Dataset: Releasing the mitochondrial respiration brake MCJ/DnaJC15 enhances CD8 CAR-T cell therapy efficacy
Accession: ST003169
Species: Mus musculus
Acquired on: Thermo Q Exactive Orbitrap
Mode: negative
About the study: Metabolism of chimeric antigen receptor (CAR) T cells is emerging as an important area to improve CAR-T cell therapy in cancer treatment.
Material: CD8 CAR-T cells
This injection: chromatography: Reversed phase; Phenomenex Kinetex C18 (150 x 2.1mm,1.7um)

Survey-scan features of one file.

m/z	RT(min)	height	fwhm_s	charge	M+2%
360.858	0.70	8.6e4	1	-	-
328.757	0.70	8.5e4	1	-	-
224.883	0.70	7.2e4	1	-	-
108.902	0.70	7.1e4	2	-	-
350.829	0.70	6.9e4	1	-	-
348.832	0.70	5.9e4	1	-	-
167.834	0.70	4.3e5	1	-	-
140.994	0.70	2.5e5	1	-	-
139.998	0.70	1.6e5	1	-	-
222.886	0.70	1.3e5	2	-	-
142.991	0.70	1.2e5	1	-	-
116.929	0.70	1.1e5	2	-	-
292.870	0.70	9.6e4	1	-	-
150.947	0.70	9.2e4	1	-	-
282.842	0.70	6.7e4	1	-	-
154.899	0.71	5.5e5	2	-	-
178.943	0.71	3.8e5	2	-	-
156.896	0.71	3.7e5	1	-	-
232.915	0.71	3.3e5	2	-	-
157.863	0.71	1.7e5	2	-	-
146.867	0.71	1.6e5	1	-	-
144.870	0.71	1.6e5	1	-	-
159.845	0.71	1.3e5	1	-	-
367.049	0.71	1.1e5	2	-	-
234.912	0.71	1.0e5	2	-	-
246.930	0.71	1.0e5	2	-	-
189.861	0.71	9.4e4	1	-	-
177.845	0.71	5.6e5	1	-	-
166.924	0.71	5.2e5	2	-	-
179.842	0.71	4.5e5	2	-	-
259.816	0.71	4.2e5	1	-	-
172.994	0.71	3.9e5	2	1	14
181.839	0.71	1.5e5	1	-	-
387.114	0.71	1.4e5	2	-	-
218.946	0.71	1.3e5	2	-	-
136.932	0.71	1.2e5	2	-	-
112.052	0.71	1.1e5	2	-	-
226.996	0.71	9.4e4	1	-	-
161.842	0.72	5.0e5	2	-	-
209.834	0.72	4.4e5	2	-	-
189.858	0.72	4.2e5	1	1	-
206.945	0.72	4.0e5	1	-	-
204.944	0.72	3.9e5	2	-	-
304.914	0.72	3.5e5	1	-	-
136.895	0.72	3.5e5	1	-	-
180.900	0.72	3.1e5	1	-	-
322.887	0.72	2.8e5	1	-	-
202.987	0.72	2.5e5	2	-	-
318.930	0.72	2.3e5	1	-	-
320.886	0.72	2.3e5	1	-	-
136.910	0.72	2.0e5	2	-	-
161.850	0.72	1.7e5	1	-	-
127.870	0.72	1.5e5	1	-	-
130.984	0.72	1.4e5	2	-	-
260.916	0.72	1.2e5	1	-	-
141.868	0.72	8.0e4	1	-	-
238.000	0.72	6.0e5	1	-	-
102.934	0.72	4.5e5	2	-	-
191.995	0.72	4.1e5	1	-	-
172.868	0.72	3.6e5	1	-	-
176.826	0.72	3.5e5	1	-	-
210.005	0.72	3.5e5	1	-	-
167.837	0.72	3.3e5	1	-	-
102.949	0.72	3.0e5	2	-	-
294.956	0.72	2.8e5	2	-	-
169.834	0.72	2.6e5	1	-	-
242.917	0.72	2.3e5	1	-	-
180.947	0.72	2.3e5	1	-	-
236.968	0.72	2.2e5	1	-	-
128.878	0.72	2.1e5	2	-	-
125.873	0.72	2.1e5	1	-	-
126.881	0.72	2.0e5	2	-	-
343.076	0.72	1.9e5	2	-	-
230.957	0.72	1.8e5	2	-	-
330.891	0.72	1.7e5	2	-	-
104.929	0.72	1.5e5	2	-	-
124.984	0.72	1.5e5	1	-	-
189.932	0.72	1.5e5	2	-	-
130.940	0.72	1.4e5	2	-	-
240.923	0.72	1.4e5	4	-	-
189.871	0.72	1.2e5	2	-	-
116.949	0.72	1.1e5	2	-	-
209.005	0.73	6.1e5	2	-	-
200.965	0.73	5.5e5	4	-	-
175.983	0.73	5.1e5	2	-	-
312.925	0.73	4.6e5	1	-	-
428.894	0.73	4.1e5	1	-	-
266.962	0.73	4.0e5	1	-	-
354.936	0.73	3.8e5	1	-	-
242.976	0.73	3.5e5	2	-	-
165.999	0.73	3.0e5	2	-	-
280.941	0.73	3.0e5	2	-	-
284.934	0.73	2.9e5	2	-	-
116.072	0.73	2.9e5	4	-	-
272.914	0.73	2.8e5	2	-	-
142.951	0.73	2.8e5	2	-	-
120.989	0.73	2.7e5	1	-	-
400.899	0.73	2.7e5	1	-	-
260.912	0.73	2.7e5	2	-	-
221.988	0.73	2.4e5	2	-	-
296.916	0.73	2.3e5	3	-	-
208.963	0.73	2.3e5	4	-	-
104.995	0.73	2.0e5	1	-	-
108.989	0.73	1.9e5	2	-	-
290.905	0.73	1.8e5	2	-	-
324.910	0.73	1.7e5	3	-	-
112.959	0.73	1.6e5	2	-	-
268.918	0.73	1.5e5	4	-	-
338.916	0.73	1.4e5	4	-	-
296.948	0.73	1.2e5	4	-	-
160.038	0.73	1.0e5	4	-	-
286.930	0.73	9.6e4	4	-	-
330.898	0.73	4.4e5	2	-	-
184.963	0.73	4.2e5	3	-	-
250.908	0.73	2.4e5	4	-	-
292.965	0.73	2.2e5	2	-	-
272.937	0.73	2.0e5	2	-	-
398.886	0.73	1.5e5	3	-	-
382.930	0.73	1.5e5	3	-	-
520.867	0.73	1.3e5	3	-	-
488.874	0.73	1.2e5	2	-	-
546.883	0.73	1.2e5	2	-	-
186.915	0.73	1.1e5	2	-	-
244.942	0.73	1.1e5	2	-	-
236.959	0.73	9.8e4	3	-	-
103.040	0.73	7.5e4	3	-	-
394.919	0.74	5.4e5	3	-	-
190.975	0.74	4.3e5	4	-	-
414.905	0.74	4.1e5	3	-	-
288.907	0.74	3.8e5	3	-	-
348.955	0.74	3.2e5	4	-	-
356.893	0.74	3.0e5	2	-	-
360.888	0.74	2.7e5	2	-	-
328.898	0.74	2.6e5	2	-	-
444.867	0.74	2.6e5	2	-	-
256.955	0.74	2.5e5	4	-	-
121.009	0.74	2.5e5	3	-	-
528.916	0.74	2.5e5	3	-	-
446.867	0.74	2.4e5	1	-	-
299.940	0.74	2.4e5	3	-	-
237.000	0.74	2.3e5	3	-	-
94.993	0.74	2.3e5	4	-	-
422.913	0.74	2.1e5	3	-	-
496.887	0.74	1.8e5	3	-	-
317.462	0.74	1.8e5	2	-	-
330.908	0.74	1.8e5	3	-	-
229.960	0.74	1.8e5	5	-	-
346.937	0.74	1.5e5	3	-	-
300.932	0.74	1.4e5	3	-	-
294.924	0.74	1.3e5	3	-	-
740.867	0.74	1.2e5	2	-	-
390.887	0.74	1.2e5	1	-	-
232.962	0.74	1.1e5	3	-	-
598.922	0.74	1.1e5	2	-	-
448.863	0.74	1.0e5	3	-	-
362.893	0.74	9.7e4	2	-	-
115.051	0.74	9.1e4	5	-	-
330.963	0.74	7.4e4	3	-	-
334.939	0.74	5.7e5	4	-	-
454.898	0.74	5.6e5	3	-	-
376.908	0.74	4.4e5	3	-	-
302.913	0.74	3.8e5	3	-	-
616.890	0.74	3.5e5	2	-	-
450.926	0.74	3.3e5	2	-	-
338.929	0.74	3.2e5	3	-	-
198.941	0.74	3.0e5	3	-	-
492.937	0.74	2.5e5	2	-	-
372.909	0.74	2.4e5	2	-	-
408.934	0.74	2.3e5	2	-	-
644.885	0.74	2.2e5	2	-	-
332.893	0.74	2.2e5	1	-	-
120.032	0.74	1.9e5	24	-	-
322.918	0.74	1.9e5	3	-	-
474.862	0.74	1.8e5	3	-	-
250.954	0.74	1.8e5	3	-	-
312.930	0.74	1.7e5	3	-	-
386.888	0.74	1.7e5	3	-	-
502.857	0.74	1.7e5	2	-	-
345.897	0.74	1.6e5	2	-	-
320.918	0.74	1.5e5	2	-	-
557.915	0.74	1.4e5	2	-	-
642.891	0.74	1.3e5	2	-	-
510.888	0.74	1.3e5	2	-	-
414.947	0.74	1.3e5	2	-	-
570.885	0.74	1.2e5	1	-	-
712.872	0.74	1.2e5	2	-	-
108.936	0.74	1.2e5	2	-	-
232.986	0.74	1.1e5	2	-	-
472.862	0.74	1.1e5	3	-	-
250.999	0.74	1.1e5	3	-	-
607.937	0.74	1.1e5	3	-	-
169.952	0.74	1.1e5	3	-	-
267.085	0.74	1.1e5	3	-	-
370.908	0.74	9.9e4	1	-	-
176.051	0.74	9.4e4	2	-	-
342.913	0.74	9.1e4	1	-	-
348.919	0.74	9.0e4	3	-	-
300.909	0.74	8.4e4	3	-	-
354.962	0.74	8.4e4	2	-	-
520.932	0.75	5.9e5	2	-	-
189.994	0.75	4.1e5	4	-	-
344.942	0.75	4.0e5	3	-	-
386.910	0.75	3.0e5	3	-	-
239.960	0.75	2.4e5	3	-	-
446.931	0.75	2.4e5	2	-	-
207.976	0.75	2.3e5	3	-	-
358.915	0.75	2.2e5	2	-	-
184.971	0.75	1.6e5	3	-	-
226.974	0.75	1.6e5	3	-	-
324.916	0.75	1.5e5	2	-	-
108.997	0.75	1.4e5	3	-	-
386.952	0.75	1.4e5	3	-	-
472.909	0.75	1.4e5	2	-	-
442.942	0.75	1.4e5	2	-	-
266.988	0.75	1.3e5	3	-	-
226.957	0.75	1.3e5	3	-	-
626.874	0.75	1.3e5	1	-	-
296.921	0.75	1.3e5	2	-	-
342.926	0.75	1.1e5	2	-	-
418.882	0.75	1.1e5	2	-	-
344.913	0.75	9.8e4	4	-	-
345.911	0.75	9.2e4	3	-	-
229.963	0.75	8.5e4	4	-	-
284.957	0.75	6.2e5	3	-	-
236.941	0.75	4.5e5	2	-	-
208.946	0.75	2.9e5	2	-	-
566.895	0.75	2.4e5	2	-	-
630.906	0.75	2.2e5	2	-	-
278.994	0.75	1.8e5	3	-	-
308.926	0.75	1.7e5	2	-	-
300.940	0.75	1.6e5	3	-	-
436.887	0.75	1.5e5	2	-	-
204.046	0.75	1.4e5	2	-	-
330.920	0.75	1.2e5	2	-	-
69.009	0.75	1.2e5	2	-	-
598.879	0.75	1.1e5	2	-	-
558.916	0.75	1.1e5	2	-	-
534.948	0.75	1.1e5	2	-	-
634.882	0.75	1.0e5	2	-	-
574.904	0.75	9.5e4	2	-	-
139.978	0.75	8.9e4	3	-	-
175.978	0.75	8.9e4	4	-	-
658.900	0.75	8.3e4	1	-	-
580.911	0.75	8.2e4	2	-	-
382.897	0.75	7.6e4	2	-	-
570.927	0.75	5.3e5	2	-	-
510.905	0.75	4.4e5	2	-	-
266.952	0.75	4.1e5	3	-	-
474.926	0.75	4.0e5	3	-	-
404.921	0.75	3.1e5	3	-	-
78.998	0.75	3.0e5	3	-	-
488.906	0.75	2.7e5	3	-	-
260.945	0.75	2.6e5	4	-	-
235.004	0.75	2.2e5	4	-	-
280.926	0.75	2.1e5	3	-	-
90.998	0.75	1.8e5	3	-	-
380.939	0.75	1.8e5	2	-	-
652.893	0.75	1.8e5	2	-	-
552.916	0.75	1.7e5	2	-	-
588.895	0.75	1.7e5	3	-	-
316.902	0.75	1.4e5	3	-	-
442.900	0.75	1.4e5	2	-	-
606.888	0.75	1.4e5	2	-	-
390.923	0.75	1.3e5	3	-	-
447.865	0.75	1.3e5	3	-	-
255.947	0.75	1.3e5	3	-	-
208.977	0.75	1.2e5	3	-	-
107.996	0.75	1.2e5	3	-	-
588.877	0.75	1.1e5	2	-	-
362.928	0.75	9.8e4	2	-	-
308.920	0.75	7.7e4	3	-	-
114.020	0.75	5.5e4	62	-	-
154.972	0.76	5.5e5	3	-	-
428.927	0.76	4.3e5	3	-	-
348.913	0.76	4.3e5	3	-	-
372.937	0.76	3.5e5	2	-	-
426.903	0.76	2.5e5	3	-	-
354.926	0.76	2.5e5	3	-	-
288.939	0.76	2.4e5	5	-	-
584.906	0.76	2.0e5	2	-	-
368.942	0.76	1.5e5	3	-	-
294.947	0.76	1.3e5	2	-	-
240.961	0.76	1.3e5	3	-	-
410.892	0.76	1.2e5	2	-	-
338.026	0.76	9.5e4	1	-	-
253.976	0.76	9.3e4	3	-	-
362.935	0.76	8.8e4	2	-	-
570.865	0.76	8.3e4	3	-	-
242.934	0.76	5.5e5	4	-	-
239.915	0.76	4.1e5	2	-	-
400.932	0.76	4.0e5	2	-	-
78.919	0.76	3.8e5	17	-	-
331.896	0.76	3.1e5	2	-	-
482.892	0.76	1.8e5	1	-	-
183.971	0.76	1.8e5	3	-	-
299.895	0.76	1.7e5	1	-	-
227.986	0.76	1.4e5	2	-	-
177.845	0.76	1.1e5	1	-	-
436.929	0.76	1.0e5	2	-	-
227.952	0.76	9.8e4	3	-	-
162.983	0.77	5.2e5	3	-	-
280.968	0.77	3.0e5	3	-	-
217.989	0.77	2.0e5	3	-	-
146.988	0.77	1.7e5	3	-	-
179.842	0.77	1.6e5	1	-	-
221.947	0.77	1.6e5	1	-	-
264.936	0.77	1.3e5	3	-	-
225.981	0.77	1.3e5	3	-	-
373.906	0.77	1.3e5	2	-	-
222.962	0.77	1.3e5	2	-	-
173.926	0.77	1.2e5	2	-	-
188.962	0.77	1.2e5	2	-	-
475.859	0.77	1.0e5	2	-	-
166.971	0.77	9.5e4	4	-	-
366.021	0.77	7.2e4	2	-	-
188.913	0.77	7.2e4	2	-	-
228.956	0.77	6.0e4	1	-	-
202.941	0.77	6.2e5	2	-	-
205.840	0.77	5.4e5	2	-	-
207.837	0.77	4.9e5	2	-	-
271.917	0.77	4.9e5	2	-	-
187.874	0.77	4.3e5	1	-	-
267.910	0.77	4.0e5	1	-	-
88.004	0.77	3.5e5	4	-	-
91.004	0.77	3.1e5	11	-	-
179.936	0.77	2.7e5	2	-	-
189.871	0.77	2.7e5	1	-	-
209.834	0.77	2.7e5	1	-	-
215.868	0.77	2.3e5	2	-	-
197.902	0.77	2.1e5	2	-	-
125.873	0.77	1.5e5	2	-	-
217.866	0.77	1.5e5	2	-	-
127.870	0.77	1.4e5	2	-	-
299.911	0.77	1.3e5	2	-	-
281.926	0.77	1.2e5	1	-	-
174.983	0.77	1.2e5	2	-	-
199.899	0.77	6.6e4	1	-	-
147.921	0.78	2.9e5	5	-	-
359.890	0.78	2.4e5	1	-	-
145.931	0.78	2.1e5	3	-	-
234.962	0.78	1.6e5	3	-	-
285.932	0.78	1.2e5	4	-	-
199.805	0.78	1.2e5	1	-	-
84.009	0.78	9.6e4	2	-	-
366.056	0.78	4.6e5	1	-	-
193.927	0.78	3.6e5	2	-	-
303.984	0.78	3.0e5	1	-	-
276.031	0.78	2.2e5	2	-	-
226.981	0.78	2.2e5	1	-	-
115.040	0.78	2.0e5	5	-	-
325.927	0.78	1.4e5	1	-	-
93.021	0.78	1.2e5	8	-	-
242.025	0.79	5.7e5	1	-	-
260.036	0.79	4.6e5	1	-	-
149.937	0.79	4.4e5	4	-	-
129.039	0.79	3.5e5	2	-	-
202.978	0.79	2.7e5	1	-	-
196.023	0.79	2.6e5	2	-	-
188.014	0.79	2.4e5	1	-	-
99.009	0.79	2.2e5	2	-	-
219.009	0.79	1.9e5	1	-	-
191.014	0.79	1.8e5	1	-	-
420.066	0.79	1.8e5	1	-	-
394.051	0.79	1.7e5	1	-	-
234.929	0.79	1.6e5	1	-	-
288.031	0.79	1.3e5	1	-	-
232.989	0.79	1.2e5	1	-	-
201.957	0.79	1.2e5	2	-	-
254.976	0.79	1.1e5	2	-	-
205.952	0.79	1.0e5	1	-	-
188.999	0.79	9.6e4	1	-	-
648.043	0.79	8.8e4	1	-	-
105.947	0.79	6.4e4	1	-	-
155.874	0.79	6.4e4	1	-	-
260.023	0.79	6.2e4	1	-	-
244.986	0.79	5.5e5	1	-	-
246.965	0.79	5.1e5	1	-	-
157.012	0.79	2.9e5	2	-	-
191.947	0.79	2.8e5	1	-	-
240.049	0.79	1.9e5	1	-	-
231.009	0.79	1.8e5	1	-	-
267.971	0.79	1.6e5	1	-	-
190.950	0.79	1.6e5	2	-	-
201.038	0.79	1.5e5	1	-	-
302.007	0.79	1.5e5	1	-	-
174.041	0.79	1.4e5	2	-	-
210.913	0.79	1.4e5	1	-	-
186.046	0.79	1.4e5	1	-	-
234.917	0.79	1.2e5	1	-	-
304.061	0.79	1.2e5	1	-	-
361.996	0.79	1.1e5	1	-	-
362.994	0.79	1.0e5	1	-	-
147.958	0.79	8.5e4	5	-	-
295.043	0.79	8.0e4	2	-	-
322.964	0.79	7.9e4	1	-	-
130.940	0.79	7.3e4	2	-	-
126.905	0.79	7.3e4	1	-	-
192.945	0.79	7.0e4	1	-	-
239.903	0.79	6.6e4	1	-	-
212.929	0.79	6.5e4	1	-	-
